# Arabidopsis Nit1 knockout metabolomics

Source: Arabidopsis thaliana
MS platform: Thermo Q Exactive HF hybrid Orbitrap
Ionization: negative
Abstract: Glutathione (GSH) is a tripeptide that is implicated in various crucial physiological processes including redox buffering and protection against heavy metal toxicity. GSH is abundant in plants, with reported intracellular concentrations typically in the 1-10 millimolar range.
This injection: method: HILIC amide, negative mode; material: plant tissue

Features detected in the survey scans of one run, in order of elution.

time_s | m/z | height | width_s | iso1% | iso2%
567 | 112.985 | 5.6e5 | 2 | - | -
567 | 135.029 | 3.4e6 | 10 | 5 | -
567 | 207.014 | 6.8e5 | 9 | 6 | -
567 | 101.023 | 6.0e5 | 7 | - | -
567 | 225.004 | 3.6e5 | 12 | - | -
568 | 566.158 | 1.1e6 | 3 | 23 | 9
568 | 549.168 | 9.4e5 | 2 | 20 | 6
568 | 112.984 | 5.8e5 | 7 | - | -
568 | 88.039 | 3.7e5 | 2 | - | -
569 | 145.097 | 1.5e6 | 2 | 6 | -
570 | 88.039 | 3.6e5 | 12 | - | -
570 | 241.012 | 1.0e6 | 2 | 7 | -
571 | 259.023 | 2.6e6 | 4 | 6 | 2
571 | 334.126 | 3.3e5 | 3 | - | -
571 | 344.001 | 2.2e5 | 4 | - | -
572 | 273.038 | 6.6e5 | 2 | 8 | -
572 | 192.023 | 4.5e5 | 14 | - | -
572 | 131.082 | 4.4e5 | 2 | - | -
572 | 133.008 | 2.3e5 | 5 | - | -
572 | 133.007 | 2.2e5 | 7 | - | -
573 | 101.023 | 5.4e5 | 1 | 6 | -
574 | 201.088 | 3.1e5 | 3 | 5 | -
574 | 280.029 | 2.6e5 | 20 | - | -
574 | 112.984 | 6.7e5 | 11 | - | -
574 | 96.968 | 6.4e5 | 15 | - | -
574 | 101.023 | 6.2e5 | 6 | 5 | -
574 | 111.008 | 3.0e5 | 6 | - | -
574 | 351.141 | 2.6e5 | 2 | - | -
574 | 248.922 | 2.6e5 | 17 | - | -
574 | 100.932 | 2.6e5 | 7 | - | -
575 | 250.018 | 2.5e5 | 14 | - | -
575 | 566.158 | 3.5e5 | 3 | 23 | -
576 | 217.992 | 8.8e5 | 14 | - | -
577 | 433.122 | 2.7e5 | 3 | 17 | -
577 | 394.147 | 2.5e5 | 2 | - | -
577 | 100.932 | 2.3e5 | 3 | - | -
578 | 258.039 | 1.2e6 | 2 | 6 | -
579 | 342.088 | 9.5e5 | 3 | 11 | 3
579 | 404.105 | 1.5e6 | 3 | 14 | 3
579 | 387.115 | 5.3e5 | 2 | 12 | -
580 | 536.148 | 2.1e5 | 2 | 19 | -
580 | 260.089 | 4.1e5 | 2 | 9 | -
580 | 100.932 | 2.6e5 | 2 | - | -
581 | 276.988 | 8.2e5 | 3 | 7 | 1
581 | 419.107 | 3.1e5 | 3 | 16 | -
581 | 566.158 | 2.6e5 | 3 | 22 | -
582 | 243.899 | 8.6e5 | 7 | - | -
582 | 259.023 | 8.5e5 | 6 | 7 | -
582 | 112.985 | 5.3e5 | 2 | 4 | -
582 | 289.033 | 2.6e5 | 5 | 10 | -
583 | 245.895 | 3.5e5 | 7 | - | -
584 | 101.023 | 6.4e5 | 48 | - | -
584 | 134.017 | 8.5e5 | 5 | - | -
584 | 302.136 | 2.3e5 | 8 | - | -
585 | 91.002 | 1.8e6 | 7 | - | -
585 | 422.088 | 9.9e5 | 3 | 16 | 4
585 | 96.959 | 2.4e5 | 4 | - | -
586 | 418.084 | 1.4e6 | 2 | 13 | -
586 | 174.955 | 3.1e5 | 22 | - | -
586 | 440.066 | 2.1e5 | 2 | 14 | -
586 | 275.041 | 2.0e5 | 7 | - | -
587 | 325.078 | 8.7e5 | 2 | 15 | -
587 | 254.015 | 5.8e5 | 25 | - | -
587 | 100.932 | 5.9e5 | 2 | - | -
587 | 418.043 | 2.8e5 | 1 | 23 | -
588 | 70.997 | 6.8e5 | 2 | - | -
588 | 128.034 | 1.5e6 | 11 | - | -
588 | 72.995 | 2.8e5 | 5 | - | -
589 | 96.735 | 3.4e5 | 6 | - | -
589 | 272.986 | 3.2e5 | 7 | - | -
589 | 160.967 | 2.8e5 | 2 | - | -
589 | 131.983 | 2.6e6 | 8 | - | -
589 | 390.934 | 1.5e6 | 6 | 19 | -
589 | 272.942 | 1.4e6 | 8 | - | -
589 | 272.977 | 1.4e6 | 7 | - | -
589 | 272.973 | 1.1e6 | 7 | - | -
589 | 272.877 | 1.0e6 | 9 | 28 | -
589 | 616.900 | 9.8e5 | 5 | 53 | 35
589 | 473.926 | 4.3e5 | 7 | - | -
589 | 505.918 | 4.1e5 | 4 | - | -
589 | 156.557 | 3.6e5 | 8 | - | -
589 | 360.942 | 3.5e5 | 2 | - | -
589 | 161.455 | 3.5e5 | 7 | - | -
589 | 71.998 | 3.1e5 | 5 | - | -
589 | 278.553 | 2.7e5 | 4 | - | -
590 | 147.973 | 4.4e5 | 6 | - | -
590 | 401.034 | 9.7e5 | 2 | - | -
590 | 259.023 | 8.6e5 | 3 | - | -
590 | 515.015 | 5.7e5 | 2 | - | -
590 | 161.453 | 2.9e5 | 5 | - | -
591 | 276.954 | 3.3e6 | 8 | 4 | -
591 | 86.993 | 1.5e6 | 8 | - | -
591 | 102.987 | 9.5e5 | 8 | - | -
591 | 162.979 | 6.9e5 | 8 | - | -
591 | 474.923 | 4.4e5 | 6 | - | -
591 | 87.993 | 2.3e5 | 4 | - | -
591 | 244.964 | 3.5e6 | 6 | - | -
591 | 158.971 | 2.7e6 | 4 | - | -
591 | 68.239 | 2.3e6 | 8 | - | -
591 | 70.997 | 2.1e6 | 7 | - | -
591 | 159.012 | 1.8e6 | 4 | 15 | 17
591 | 68.241 | 1.2e6 | 8 | - | -
591 | 614.901 | 1.2e6 | 5 | - | -
591 | 504.917 | 9.5e5 | 7 | - | -
591 | 472.925 | 7.8e5 | 5 | - | -
591 | 68.739 | 6.3e5 | 8 | - | -
591 | 131.978 | 6.1e5 | 6 | - | -
591 | 68.490 | 5.8e5 | 8 | - | -
591 | 358.945 | 4.6e5 | 4 | - | -
591 | 730.881 | 4.0e5 | 4 | - | -
591 | 68.740 | 3.7e5 | 8 | - | -
591 | 729.883 | 3.3e5 | 4 | - | -
591 | 160.967 | 3.2e5 | 6 | - | -
591 | 88.990 | 3.1e5 | 6 | - | -
591 | 273.876 | 3.0e5 | 4 | - | -
591 | 274.874 | 3.0e5 | 4 | - | -
592 | 615.902 | 8.3e5 | 5 | - | -
592 | 246.961 | 1.1e6 | 6 | - | -
592 | 158.427 | 5.7e5 | 2 | - | -
592 | 245.965 | 9.6e5 | 6 | - | -
592 | 161.983 | 5.1e5 | 8 | - | -
592 | 159.530 | 5.0e5 | 4 | - | -
592 | 303.912 | 5.0e5 | 2 | - | -
592 | 226.966 | 2.9e5 | 2 | - | -
592 | 161.013 | 2.7e5 | 9 | - | -
593 | 158.943 | 1.5e6 | 4 | - | -
593 | 273.042 | 9.0e5 | 4 | 29 | 27
593 | 272.881 | 7.4e5 | 2 | - | -
593 | 158.429 | 4.6e5 | 4 | - | -
593 | 274.203 | 3.7e5 | 3 | - | -
593 | 271.724 | 3.3e5 | 3 | - | -
593 | 263.952 | 2.3e5 | 3 | - | -
593 | 290.042 | 2.3e5 | 6 | - | -
593 | 728.882 | 2.3e5 | 6 | - | -
594 | 115.988 | 3.4e6 | 6 | - | -
594 | 272.872 | 3.9e5 | 5 | - | -
594 | 159.016 | 9.5e5 | 7 | - | -
594 | 160.939 | 2.2e5 | 4 | - | -
595 | 158.971 | 1.7e6 | 3 | - | -
595 | 177.965 | 2.1e6 | 14 | - | -
595 | 293.944 | 7.7e5 | 8 | - | -
595 | 264.927 | 7.2e5 | 5 | - | -
595 | 404.931 | 6.2e5 | 8 | - | -
595 | 517.910 | 4.2e5 | 6 | - | -
595 | 177.972 | 2.8e5 | 7 | - | -
595 | 132.922 | 2.2e5 | 12 | - | -
595 | 401.053 | 2.1e5 | 10 | - | -
595 | 403.930 | 1.4e6 | 9 | - | -
595 | 72.487 | 5.2e5 | 9 | - | -
595 | 148.949 | 3.8e5 | 13 | - | -
595 | 519.908 | 2.6e5 | 4 | - | -
596 | 70.997 | 1.2e6 | 2 | - | -
597 | 96.959 | 4.5e5 | 3 | - | -
597 | 262.930 | 1.1e6 | 10 | 24 | -
597 | 261.954 | 6.5e5 | 2 | 20 | -
597 | 405.927 | 6.0e5 | 8 | 29 | -
597 | 131.978 | 4.7e5 | 6 | - | -
597 | 116.927 | 2.9e5 | 11 | - | -
597 | 72.488 | 2.7e5 | 9 | - | -
597 | 518.911 | 2.2e5 | 4 | - | -
597 | 289.862 | 2.0e5 | 7 | - | -
598 | 91.002 | 1.7e6 | 2 | - | -
598 | 70.997 | 7.6e5 | 4 | - | -
598 | 235.926 | 2.6e5 | 6 | - | -
598 | 116.985 | 1.3e6 | 4 | - | -
600 | 128.034 | 1.6e6 | 5 | - | -
600 | 279.920 | 6.9e5 | 9 | 27 | 66
600 | 148.968 | 5.0e5 | 6 | - | -
600 | 606.075 | 3.1e5 | 2 | - | -
600 | 115.920 | 2.4e5 | 9 | - | -
600 | 100.932 | 6.7e5 | 9 | - | -
600 | 165.939 | 5.3e5 | 5 | - | -
600 | 133.013 | 4.9e5 | 8 | - | -
600 | 418.043 | 4.5e5 | 4 | 9 | -
600 | 164.963 | 3.1e5 | 5 | - | -
600 | 165.040 | 2.8e5 | 11 | - | -
600 | 167.936 | 2.5e5 | 4 | - | -
600 | 302.136 | 2.2e6 | 3 | 12 | -
600 | 324.105 | 3.7e5 | 3 | - | -
600 | 284.125 | 3.2e5 | 3 | - | -
601 | 158.971 | 2.4e5 | 4 | - | -
601 | 91.002 | 1.9e6 | 18 | 3 | -
601 | 309.938 | 4.4e5 | 10 | - | -
602 | 182.929 | 1.0e6 | 7 | - | -
602 | 132.029 | 2.9e5 | 11 | - | -
602 | 310.934 | 2.3e5 | 9 | - | -
603 | 184.927 | 4.7e5 | 6 | - | -
603 | 209.895 | 2.1e5 | 3 | - | -
603 | 112.936 | 3.4e5 | 5 | - | -
604 | 112.984 | 4.2e5 | 10 | - | -
604 | 213.078 | 3.5e5 | 6 | - | -
604 | 133.013 | 5.3e5 | 5 | - | -
606 | 323.930 | 5.0e5 | 6 | - | -
606 | 254.015 | 4.3e5 | 7 | - | -
606 | 96.968 | 2.3e5 | 13 | - | -
606 | 128.034 | 1.6e6 | 17 | 7 | -
606 | 240.902 | 1.3e6 | 4 | - | -
606 | 214.880 | 1.0e6 | 3 | - | -
606 | 213.883 | 1.0e6 | 5 | - | -
606 | 241.899 | 7.4e5 | 2 | - | -
606 | 187.860 | 5.9e5 | 3 | - | -
606 | 215.880 | 3.8e5 | 3 | - | -
606 | 189.857 | 3.8e5 | 3 | - | -
606 | 216.876 | 3.6e5 | 3 | - | -
606 | 197.852 | 3.5e5 | 2 | - | -
606 | 195.855 | 3.2e5 | 2 | - | -
606 | 223.912 | 3.1e5 | 7 | - | -
606 | 186.863 | 2.6e5 | 6 | - | -
606 | 243.899 | 2.5e5 | 2 | - | -
606 | 224.908 | 2.2e5 | 6 | - | -
607 | 208.936 | 2.3e6 | 1 | 13 | -
607 | 225.926 | 1.8e6 | 1 | - | -
607 | 322.917 | 1.1e6 | 2 | - | -
607 | 112.985 | 3.9e5 | 2 | - | -
607 | 173.925 | 3.2e5 | 10 | - | -
607 | 129.935 | 2.2e5 | 10 | - | -
608 | 305.927 | 1.4e6 | 3 | - | -
608 | 114.988 | 7.6e5 | 3 | - | -
608 | 206.972 | 4.0e5 | 3 | - | -
608 | 174.999 | 2.3e6 | 3 | - | -
608 | 418.895 | 2.0e6 | 9 | 22 | -
608 | 118.965 | 1.6e6 | 9 | - | -
608 | 305.015 | 8.0e5 | 3 | - | -
608 | 548.853 | 4.6e5 | 3 | - | -
608 | 163.950 | 2.1e5 | 8 | - | -
609 | 438.865 | 3.5e6 | 7 | 10 | -
609 | 694.789 | 3.0e6 | 8 | 17 | 13
609 | 436.877 | 1.2e6 | 7 | - | -
609 | 824.747 | 1.2e6 | 8 | - | -
609 | 108.718 | 6.5e5 | 7 | - | -
609 | 442.862 | 5.4e5 | 5 | - | -
609 | 565.333 | 5.4e5 | 2 | - | -
609 | 62.759 | 5.2e5 | 7 | - | -
609 | 108.720 | 3.7e5 | 7 | - | -
609 | 500.853 | 3.4e5 | 5 | - | -
609 | 192.949 | 3.1e5 | 5 | - | -
609 | 437.868 | 3.0e5 | 5 | - | -
609 | 319.890 | 2.9e5 | 3 | - | -
609 | 452.866 | 2.2e5 | 4 | - | -
609 | 629.810 | 1.5e6 | 7 | - | -
609 | 177.815 | 4.0e5 | 3 | - | -
609 | 172.164 | 3.7e5 | 3 | - | -
610 | 630.312 | 4.2e5 | 6 | - | -
610 | 501.848 | 3.8e5 | 6 | - | -
610 | 102.970 | 2.6e5 | 5 | - | -
610 | 180.952 | 2.3e5 | 6 | - | -
610 | 76.230 | 1.1e6 | 7 | - | -
610 | 182.945 | 1.0e6 | 9 | - | -
610 | 312.904 | 8.8e5 | 8 | - | -
610 | 760.269 | 2.6e5 | 4 | - | -
611 | 130.965 | 2.7e6 | 7 | - | -
611 | 499.852 | 2.2e6 | 7 | - | -
611 | 86.975 | 6.8e5 | 9 | - | -
611 | 150.953 | 4.9e5 | 6 | - | -
611 | 164.926 | 3.4e5 | 14 | - | -
611 | 76.228 | 2.3e6 | 8 | - | -
611 | 241.012 | 1.6e6 | 2 | - | -
611 | 565.048 | 1.4e6 | 2 | - | -
611 | 568.824 | 1.2e6 | 7 | - | -
611 | 649.001 | 8.9e5 | 2 | - | -
611 | 325.897 | 6.8e5 | 9 | - | -
611 | 502.830 | 6.7e5 | 3 | - | -
611 | 174.320 | 6.7e5 | 5 | - | -
611 | 436.869 | 6.3e5 | 4 | - | -
611 | 581.821 | 5.8e5 | 9 | - | -
611 | 388.976 | 5.4e5 | 2 | - | -
611 | 437.851 | 4.1e5 | 3 | - | -
611 | 430.952 | 4.0e5 | 2 | - | -
611 | 631.806 | 4.0e5 | 6 | - | -
611 | 195.939 | 3.9e5 | 4 | - | -
611 | 323.909 | 3.9e5 | 6 | - | -
611 | 630.811 | 3.4e5 | 5 | - | -
611 | 698.782 | 3.3e5 | 4 | - | -
611 | 695.291 | 3.1e5 | 4 | - | -
611 | 306.384 | 2.9e5 | 3 | - | -
611 | 435.035 | 2.8e5 | 2 | - | -
611 | 303.456 | 2.8e5 | 3 | - | -
611 | 294.885 | 2.4e5 | 6 | - | -
611 | 570.787 | 2.0e6 | 3 | 6 | -
611 | 98.955 | 9.1e5 | 3 | - | -
611 | 175.593 | 6.3e5 | 4 | - | -
611 | 567.808 | 5.4e5 | 4 | - | -
611 | 172.162 | 5.0e5 | 7 | - | -
611 | 314.864 | 4.8e5 | 3 | - | -
611 | 177.817 | 4.5e5 | 6 | - | -
611 | 700.746 | 4.5e5 | 3 | - | -
611 | 182.908 | 2.7e5 | 3 | - | -
611 | 762.747 | 2.5e5 | 2 | - | -
612 | 174.915 | 2.1e6 | 4 | - | -
612 | 174.969 | 7.3e5 | 6 | - | -
612 | 177.951 | 6.3e5 | 10 | - | -
612 | 278.880 | 5.2e5 | 2 | - | -
612 | 500.353 | 4.1e5 | 5 | - | -
612 | 174.322 | 4.1e5 | 4 | - | -
612 | 420.892 | 3.4e5 | 6 | - | -
612 | 446.785 | 3.0e5 | 2 | - | -
612 | 451.862 | 3.2e6 | 10 | - | -
612 | 372.901 | 3.2e5 | 7 | - | -
612 | 207.931 | 2.4e5 | 12 | - | -
614 | 759.768 | 4.4e5 | 4 | - | -
614 | 175.968 | 3.1e5 | 3 | - | -
615 | 174.948 | 2.2e6 | 3 | - | -
615 | 242.943 | 3.3e5 | 10 | - | -
615 | 158.978 | 3.1e6 | 12 | - | -
616 | 222.899 | 4.6e5 | 4 | - | -
617 | 175.594 | 3.2e5 | 2 | - | -
617 | 130.965 | 1.2e6 | 4 | - | -
617 | 235.926 | 5.3e5 | 8 | - | -
617 | 100.932 | 5.3e5 | 11 | - | -
619 | 91.002 | 1.8e6 | 3 | - | -
620 | 206.972 | 7.5e5 | 16 | - | -
622 | 173.926 | 4.3e5 | 17 | - | -
623 | 174.915 | 3.9e5 | 4 | - | -
623 | 128.034 | 1.6e6 | 5 | - | -
623 | 100.932 | 4.7e5 | 6 | - | -
623 | 225.897 | 3.5e5 | 10 | - | -
624 | 322.917 | 7.7e5 | 18 | - | -
624 | 338.894 | 7.5e5 | 31 | - | -
624 | 101.023 | 6.2e5 | 5 | - | -
624 | 174.996 | 4.2e5 | 1 | - | -
624 | 175.968 | 4.0e5 | 16 | - | -
624 | 178.977 | 3.5e5 | 8 | - | -
624 | 129.935 | 3.5e5 | 17 | - | -
624 | 207.918 | 2.6e5 | 17 | - | -
627 | 174.997 | 2.8e5 | 4 | - | -
628 | 136.871 | 2.2e5 | 17 | - | -
629 | 197.889 | 7.2e5 | 29 | - | -
629 | 112.984 | 4.5e5 | 16 | - | -
629 | 100.932 | 3.1e5 | 4 | - | -
629 | 306.939 | 2.1e5 | 20 | 28 | -
629 | 215.868 | 2.1e5 | 20 | - | -
630 | 101.023 | 5.9e5 | 20 | - | -
630 | 153.899 | 2.8e5 | 26 | - | -
630 | 174.914 | 2.2e5 | 5 | - | -
631 | 133.013 | 2.9e5 | 5 | - | -
632 | 192.958 | 1.2e6 | 22 | 13 | 15
632 | 112.984 | 4.3e5 | 3 | - | -
632 | 96.968 | 2.1e5 | 4 | - | -
633 | 158.978 | 1.4e6 | 6 | - | -
634 | 199.886 | 2.3e5 | 28 | - | -
636 | 133.013 | 2.8e5 | 4 | - | -
636 | 160.841 | 2.4e5 | 10 | - | -
640 | 146.961 | 4.6e5 | 3 | - | -
640 | 158.978 | 1.1e6 | 3 | - | -
640 | 133.013 | 2.8e5 | 3 | - | -
641 | 224.908 | 8.6e5 | 67 | 7 | -
642 | 146.960 | 4.2e5 | 7 | - | -
643 | 133.013 | 3.2e5 | 6 | - | -
645 | 168.835 | 4.7e5 | 26 | - | -
645 | 170.832 | 7.2e5 | 27 | - | -
645 | 162.838 | 4.3e5 | 34 | - | -
645 | 172.829 | 3.6e5 | 26 | 10 | 48
647 | 132.867 | 2.2e5 | 17 | - | -
649 | 209.949 | 3.4e6 | 31 | 13 | 15
649 | 213.883 | 4.3e5 | 40 | - | -
649 | 160.841 | 3.9e5 | 32 | - | -
650 | 133.013 | 3.4e5 | 4 | - | -
650 | 96.968 | 2.3e5 | 9 | - | -
650 | 112.984 | 4.9e5 | 18 | 2 | -
650 | 146.960 | 2.6e5 | 7 | - | -
653 | 133.013 | 3.5e5 | 2 | - | -
656 | 146.960 | 2.0e5 | 5 | - | -
657 | 133.013 | 4.0e5 | 2 | - | -
660 | 133.013 | 4.5e5 | 12 | - | -
660 | 191.019 | 3.4e6 | 148 | - | -
661 | 101.023 | 6.8e5 | 29 | 5 | -
661 | 191.855 | 3.1e5 | 140 | - | -
661 | 132.867 | 2.5e5 | 9 | - | -
661 | 96.968 | 2.2e5 | 11 | - | -
662 | 187.860 | 3.0e6 | 142 | - | -
662 | 195.855 | 1.2e6 | 66 | - | -
662 | 240.902 | 8.5e5 | 134 | - | -
662 | 112.984 | 5.4e5 | 20 | - | -
663 | 199.849 | 7.4e5 | 63 | 10 | -
663 | 146.938 | 3.4e5 | 35 | - | -
664 | 197.852 | 1.5e6 | 65 | - | -
664 | 141.867 | 3.2e5 | 137 | - | -
664 | 201.847 | 3.1e5 | 60 | - | -
667 | 189.857 | 1.9e6 | 142 | - | -
667 | 132.867 | 2.3e5 | 4 | - | -
667 | 185.865 | 2.1e5 | 130 | - | -
668 | 133.013 | 3.9e5 | 4 | - | -
671 | 96.968 | 2.3e5 | 6 | - | -
674 | 112.984 | 5.4e5 | 5 | - | -
675 | 226.869 | 2.5e5 | 72 | - | -
676 | 146.938 | 3.8e5 | 13 | - | -
676 | 224.871 | 4.7e5 | 79 | - | -
677 | 222.874 | 5.3e5 | 82 | - | -
677 | 132.867 | 2.5e5 | 11 | - | -
680 | 133.013 | 4.6e5 | 9 | - | -
682 | 103.919 | 2.1e5 | 2 | - | -
682 | 112.985 | 5.3e5 | 4 | - | -
683 | 103.919 | 2.2e5 | 2 | - | -
683 | 101.023 | 7.4e5 | 23 | 5 | -
683 | 132.867 | 2.7e5 | 4 | - | -
685 | 112.984 | 5.6e5 | 5 | - | -
685 | 146.938 | 4.0e5 | 4 | - | -
685 | 133.013 | 5.1e5 | 6 | - | -
687 | 133.013 | 4.7e5 | 4 | - | -
687 | 96.968 | 2.6e5 | 22 | - | -
